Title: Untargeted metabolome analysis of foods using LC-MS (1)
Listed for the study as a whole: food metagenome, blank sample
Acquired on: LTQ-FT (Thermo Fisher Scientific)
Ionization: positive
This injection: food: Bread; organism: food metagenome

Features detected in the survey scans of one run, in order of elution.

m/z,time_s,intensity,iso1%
610.335,4695,1.2e4,-
885.550,4695,9.3e3,-
770.571,4695,9.1e3,-
452.277,4699,8.4e4,22
731.534,4699,1.3e4,-
808.590,4703,8.0e3,-
336.253,4707,9.4e3,-
326.305,4711,5.3e4,18
277.216,4711,2.0e4,-
344.282,4711,1.3e4,-
852.537,4715,5.4e4,53
335.219,4715,3.0e4,-
607.460,4715,2.7e4,-
354.263,4715,2.3e4,-
679.388,4715,1.3e4,-
504.311,4715,1.2e4,-
1120.605,4715,1.2e4,-
836.541,4715,9.5e3,-
575.504,4715,7.9e3,-
609.472,4719,6.4e4,42
1220.896,4719,3.9e4,70
1221.886,4719,2.4e4,54
614.736,4719,1.7e4,-
556.279,4719,1.4e4,-
627.481,4719,1.2e4,-
696.412,4719,1.2e4,-
355.277,4719,8.7e3,-
540.305,4724,3.7e4,26
217.180,4724,1.3e4,-
518.236,4724,1.3e4,-
518.450,4724,9.4e3,-
1305.845,4724,8.0e3,-
629.499,4728,6.4e4,37
854.552,4728,5.6e4,46
279.232,4728,2.3e4,-
392.285,4728,8.5e3,-
746.569,4732,2.4e4,-
718.537,4732,1.6e4,-
518.470,4732,1.2e4,-
324.207,4736,2.5e4,-
764.958,4736,1.3e4,-
329.195,4736,8.7e3,-
655.391,4740,4.8e4,43
672.417,4740,4.6e4,33
758.561,4740,2.5e4,26
508.304,4740,1.3e4,-
1132.673,4744,6.4e4,64
637.380,4744,2.6e4,-
331.284,4744,2.0e4,-
732.388,4749,6.0e4,45
1180.862,4749,4.6e4,78
692.521,4749,3.2e4,-
886.545,4749,2.3e4,-
1265.831,4749,1.9e4,-
836.550,4749,1.9e4,-
839.564,4749,1.9e4,-
561.195,4749,1.4e4,-
1124.097,4749,1.1e4,-
647.516,4749,1.1e4,-
809.507,4749,1.1e4,-
613.689,4749,1.0e4,-
563.831,4749,1.0e4,-
610.563,4749,8.9e3,-
279.137,4749,8.8e3,-
337.273,4753,7.7e4,18
520.267,4753,6.7e4,26
774.527,4753,4.6e4,41
1432.872,4753,4.0e4,-
824.533,4753,1.7e4,-
886.556,4753,1.6e4,-
1120.618,4753,1.4e4,-
516.972,4753,1.3e4,-
560.323,4753,1.2e4,-
500.275,4753,9.2e3,-
372.347,4757,1.6e4,-
1093.642,4757,1.2e4,82
691.576,4757,1.1e4,-
337.234,4762,1.9e4,-
346.296,4762,1.5e4,-
862.556,4762,1.3e4,-
808.596,4762,1.1e4,-
376.288,4768,1.9e4,-
332.279,4768,1.5e4,-
836.535,4768,1.4e4,-
343.267,4772,4.7e4,19
790.551,4772,4.5e4,-
506.324,4772,4.2e4,30
945.595,4772,3.4e4,48
728.556,4772,2.2e4,-
861.550,4772,2.1e4,-
762.527,4777,3.9e4,46
838.559,4777,3.6e4,-
814.559,4777,3.3e4,46
341.251,4777,2.9e4,-
885.547,4777,1.1e4,-
770.574,4777,9.0e3,-
428.338,4777,8.8e3,-
426.289,4777,8.5e3,-
440.277,4786,7.4e4,25
784.575,4786,1.5e4,-
468.253,4786,1.0e4,-
1083.650,4790,4.1e4,49
1170.876,4790,3.0e4,-
359.261,4790,2.0e4,-
327.271,4790,2.0e4,-
730.529,4794,2.7e4,-
802.519,4794,2.3e4,-
335.218,4794,1.6e4,-
490.291,4794,1.6e4,-
693.527,4794,1.2e4,-
295.226,4798,8.2e4,20
330.264,4798,7.1e4,25
313.237,4798,2.1e4,-
504.308,4802,7.3e4,27
852.536,4802,3.9e4,-
791.553,4802,1.6e4,-
1021.626,4807,1.0e5,49
1133.661,4807,7.7e4,57
556.282,4807,2.2e4,-
271.209,4807,1.2e4,-
540.306,4811,8.7e4,24
795.956,4811,4.4e4,107
520.969,4811,1.4e4,-
269.210,4811,8.6e3,-
1062.602,4815,9.9e4,72
537.298,4815,8.7e4,49
545.284,4815,5.4e4,54
1055.121,4815,5.2e4,-
1273.872,4815,4.2e4,-
1305.872,4815,3.0e4,-
1035.308,4815,2.8e4,-
1036.025,4815,2.6e4,-
103.667,4819,2.7e4,-
1036.245,4819,2.5e4,-
518.600,4819,2.1e4,-
278.639,4819,2.1e4,-
1037.064,4819,2.0e4,-
532.344,4819,1.9e4,-
517.993,4819,1.8e4,-
198.185,4819,1.6e4,-
204.087,4819,1.3e4,-
518.238,4822,5.9e4,-
353.269,4822,3.3e4,-
512.335,4822,3.1e4,-
518.120,4822,2.6e4,53
518.071,4822,2.5e4,73
518.020,4822,2.1e4,-
945.597,4825,3.9e4,-
1036.128,4825,3.1e4,-
1473.905,4828,6.6e4,-
518.469,4828,4.0e4,-
518.094,4828,3.7e4,-
560.319,4828,3.7e4,-
517.280,4828,3.0e4,-
525.266,4828,2.6e4,-
518.549,4828,2.5e4,-
562.071,4832,5.8e4,-
614.738,4832,5.2e4,-
677.020,4832,4.8e4,-
563.831,4832,4.3e4,-
995.376,4832,4.0e4,-
747.091,4832,3.8e4,-
755.930,4832,3.6e4,-
992.608,4836,6.3e4,-
964.825,4836,5.9e4,-
735.909,4836,5.9e4,76
612.643,4836,5.7e4,-
561.192,4836,4.6e4,-
481.132,4836,3.7e4,-
478.483,4836,2.8e4,-
482.099,4836,2.7e4,-
478.549,4836,2.5e4,-
839.167,4836,2.3e4,-
831.617,4836,1.9e4,-
337.274,4840,6.5e4,-
562.951,4840,6.5e4,-
962.238,4840,6.2e4,-
460.282,4840,5.9e4,-
517.716,4840,5.9e4,-
982.534,4840,5.6e4,115
974.547,4840,5.2e4,139
967.421,4840,4.9e4,-
955.926,4840,4.4e4,-
675.744,4840,4.0e4,-
478.571,4840,3.9e4,-
748.636,4840,3.8e4,-
743.889,4840,3.6e4,-
519.582,4840,2.7e4,-
560.756,4840,2.7e4,-
975.541,4840,2.6e4,-
955.056,4840,2.1e4,-
966.110,4840,2.1e4,-
955.348,4844,8.6e4,-
750.201,4844,5.3e4,-
505.252,4844,4.5e4,-
478.400,4844,4.4e4,-
478.185,4844,4.4e4,-
516.972,4844,4.2e4,-
610.563,4844,3.8e4,-
478.461,4844,3.0e4,-
479.223,4844,2.9e4,-
955.222,4844,2.9e4,-
478.139,4844,2.6e4,-
956.016,4844,2.2e4,-
478.527,4844,2.1e4,-
478.593,4844,1.7e4,-
1180.861,4847,6.5e4,55
497.265,4847,4.9e4,-
478.439,4847,3.5e4,-
500.274,4847,2.8e4,-
836.546,4847,2.5e4,-
478.504,4847,2.2e4,-
1265.836,4850,3.5e4,-
279.135,4850,2.2e4,-
331.284,4854,1.0e5,-
493.338,4854,7.4e4,-
637.380,4858,4.6e4,-
677.372,4864,3.9e4,38
324.207,4867,2.3e4,-
346.259,4867,1.8e4,-
730.621,4867,8.4e3,-
493.283,4871,3.5e4,-
495.327,4871,2.8e4,-
540.304,4871,1.0e4,-
357.245,4871,9.9e3,-
510.309,4875,2.1e4,-
364.269,4875,1.5e4,-
765.466,4875,1.2e4,-
509.307,4879,1.4e4,-
634.536,4879,1.4e4,-
770.567,4879,1.2e4,-
249.206,4879,1.2e4,-
469.315,4883,5.9e4,25
299.258,4883,5.8e4,21
681.406,4883,3.7e4,39
343.268,4883,1.9e4,-
281.247,4883,1.9e4,-
633.529,4883,1.9e4,-
663.396,4883,1.8e4,-
504.352,4883,1.8e4,-
357.299,4883,1.6e4,-
703.384,4883,1.6e4,-
358.368,4883,1.5e4,-
698.433,4885,4.9e4,33
962.245,4885,1.3e4,-
1023.636,4890,1.4e4,-
962.237,4890,1.2e4,-
747.089,4890,8.8e3,-
575.503,4890,8.0e3,-
992.613,4893,1.9e4,66
585.375,4893,8.8e3,-
537.304,4897,9.1e4,29
515.321,4897,9.1e4,27
1051.620,4897,5.7e4,52
546.363,4897,3.4e4,24
553.276,4897,2.7e4,26
497.310,4897,2.3e4,29
1302.877,4897,8.1e3,-
651.478,4901,1.1e4,-
392.283,4901,8.3e3,-
496.267,4905,1.3e4,-
355.228,4905,8.0e3,-
311.221,4909,1.8e4,28
359.261,4912,2.2e4,-
964.822,4912,1.0e4,-
374.363,4922,3.2e4,27
227.201,4922,1.2e4,-
642.362,4928,1.0e5,31
245.211,4928,2.6e4,-
451.295,4932,1.1e4,-
487.316,4936,4.3e4,33
388.305,4936,3.3e4,22
393.262,4936,1.7e4,-
509.299,4936,1.4e4,-
469.307,4936,1.4e4,-
402.321,4936,8.6e3,-
204.087,4940,1.4e4,-
840.562,4940,9.2e3,-
466.293,4944,2.3e4,31
373.240,4944,1.5e4,-
394.624,4944,7.9e3,-
796.588,4947,8.1e3,-
426.288,4950,1.6e4,-
522.356,4950,8.5e3,-
809.512,4953,1.4e4,83
425.289,4953,1.1e4,-
622.379,4953,1.1e4,-
867.552,4953,7.9e3,-
295.227,4957,6.9e4,20
663.411,4957,1.2e4,-
765.459,4957,1.2e4,-
730.621,4957,1.1e4,-
816.571,4957,9.7e3,-
812.537,4957,8.6e3,-
678.380,4960,1.5e4,-
679.386,4960,1.3e4,-
335.219,4968,1.2e4,-
394.641,4968,8.5e3,-
759.569,4971,1.0e4,-
964.825,4974,1.4e4,-
612.644,4974,9.6e3,-
408.277,4978,1.6e4,-
519.317,4978,1.1e4,-
422.294,4978,1.1e4,-
440.267,4978,9.9e3,-
652.346,4978,8.1e3,-
718.536,4980,1.7e4,-
330.263,4980,1.5e4,-
962.237,4980,1.3e4,-
571.437,4980,1.3e4,-
747.086,4980,1.0e4,-
796.594,4980,9.3e3,-
594.453,4980,8.1e3,-
681.406,4984,8.4e4,36
703.387,4984,8.0e4,40
341.251,4984,7.1e4,19
357.300,4984,6.0e4,22
719.365,4984,1.5e4,-
339.288,4984,9.4e3,-
764.535,4984,8.3e3,-
376.288,4988,4.2e4,22
519.357,4988,3.0e4,-
663.397,4988,2.0e4,35
299.258,4988,1.6e4,-
390.303,4988,1.5e4,-
707.595,4988,1.1e4,-
317.268,4992,4.8e4,19
693.525,4992,1.8e4,-
1134.692,4996,2.6e4,62
517.715,5001,1.5e4,-
677.019,5001,1.2e4,-
967.425,5001,1.1e4,-
742.533,5001,9.6e3,-
563.834,5001,8.1e3,-
522.283,5005,4.4e4,-
293.211,5005,3.6e4,-
313.273,5005,2.2e4,-
454.241,5005,1.2e4,-
1242.836,5005,1.1e4,-
516.305,5005,8.0e3,-
519.328,5009,1.4e4,-
812.545,5009,1.4e4,49
1157.857,5009,1.3e4,-
1120.612,5009,9.7e3,-
577.280,5009,8.5e3,-
1247.863,5012,1.9e4,77
353.269,5012,1.6e4,-
964.822,5012,1.5e4,-
959.663,5012,1.2e4,-
595.289,5012,1.1e4,-
1274.879,5012,9.4e3,-
1279.853,5016,1.4e4,-
523.287,5016,1.3e4,-
1194.879,5019,6.7e4,72
614.738,5019,1.3e4,-
750.202,5019,1.3e4,-
492.248,5019,1.1e4,-
514.289,5019,1.1e4,-
561.192,5019,9.8e3,-
341.258,5022,4.9e4,-
540.426,5022,1.7e4,-
347.278,5022,1.6e4,-
329.269,5022,1.3e4,-
1273.881,5022,1.2e4,-
818.589,5022,8.9e3,-
1280.864,5025,1.3e4,-
730.529,5029,3.9e4,53
538.351,5029,1.4e4,-
430.388,5029,1.3e4,-
553.426,5029,1.2e4,-
522.355,5029,1.2e4,-
866.510,5029,8.8e3,-
744.552,5035,3.2e4,45
534.320,5035,1.4e4,-
691.574,5035,1.1e4,-
422.294,5035,8.5e3,-
758.562,5039,4.4e4,-
835.534,5039,2.4e4,-
876.568,5039,1.4e4,-
806.566,5039,8.1e3,-
560.334,5043,1.9e4,21
730.620,5043,1.3e4,-
330.263,5043,9.6e3,-
335.219,5047,9.9e3,-
816.572,5047,9.8e3,-
768.551,5047,8.7e3,-
691.569,5047,8.2e3,-
341.251,5050,4.6e4,-
839.563,5050,3.3e4,37
601.519,5050,1.2e4,-
878.574,5050,9.7e3,63
747.082,5050,8.3e3,-
315.253,5053,1.1e4,-
808.587,5055,1.8e4,-
613.858,5055,1.2e4,-
285.224,5055,9.7e3,-
746.568,5058,4.0e4,-
815.563,5058,2.8e4,-
340.285,5058,1.6e4,-
964.824,5058,1.2e4,-
